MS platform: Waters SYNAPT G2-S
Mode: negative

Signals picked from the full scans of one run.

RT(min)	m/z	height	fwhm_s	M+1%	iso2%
14.22	134.865	5.6e2	18	-	-
14.22	271.874	4.9e2	10	-	-
14.24	588.894	5.4e2	11	-	-
14.24	314.908	3.8e2	14	-	-
14.26	586.854	3.9e2	16	-	-
14.26	352.918	3.5e2	13	-	-
14.27	316.947	2.4e3	21	-	-
14.27	384.935	1.3e3	20	-	-
14.27	339.867	9.8e2	24	29	-
14.27	450.881	9.5e2	18	-	-
14.27	132.868	4.4e2	18	-	-
14.27	321.859	4.3e2	7	-	-
14.27	186.930	3.9e2	29	-	-
14.30	360.913	5.7e2	19	-	-
14.30	195.913	4.0e2	36	-	-
14.32	239.903	6.8e2	42	-	-
14.34	452.921	9.9e2	16	-	-
14.34	588.896	5.7e2	11	-	-
14.34	397.860	3.9e2	18	-	-
14.34	254.917	3.7e2	26	-	-
14.34	508.876	3.4e2	9	-	-
14.37	254.926	4.4e2	6	-	-
14.37	290.887	3.5e2	11	-	-
14.39	234.871	3.7e2	11	-	-
14.39	392.885	3.3e2	25	-	-
14.41	132.869	4.0e2	7	-	-
14.41	482.817	3.8e2	12	-	-
14.41	670.812	3.6e2	24	-	-
14.44	680.765	3.5e2	12	-	-
14.49	712.712	3.5e2	7	-	-
14.50	274.880	3.3e2	29	-	-
14.54	560.761	4.3e2	17	-	-
14.55	508.746	4.7e2	19	-	-
14.55	482.823	3.3e2	10	-	-
14.57	308.864	4.7e2	28	-	-
14.59	192.910	4.8e2	13	-	-
14.59	362.818	4.5e2	8	-	-
14.61	296.842	4.0e2	14	-	-
14.61	406.827	4.0e2	17	-	-
14.61	550.807	3.9e2	11	-	-
14.67	336.859	5.5e2	14	-	-
14.67	308.897	4.2e2	20	-	-
14.69	566.778	5.3e2	21	-	-
14.72	492.808	4.6e2	35	-	-
14.75	426.861	3.6e2	28	-	-
14.75	379.820	3.4e2	25	-	-
14.77	196.901	5.2e2	10	-	-
14.79	340.870	3.9e2	26	-	-
14.79	241.910	3.7e2	11	-	-
14.81	392.851	8.3e2	7	-	-
14.85	566.783	4.1e2	8	-	-
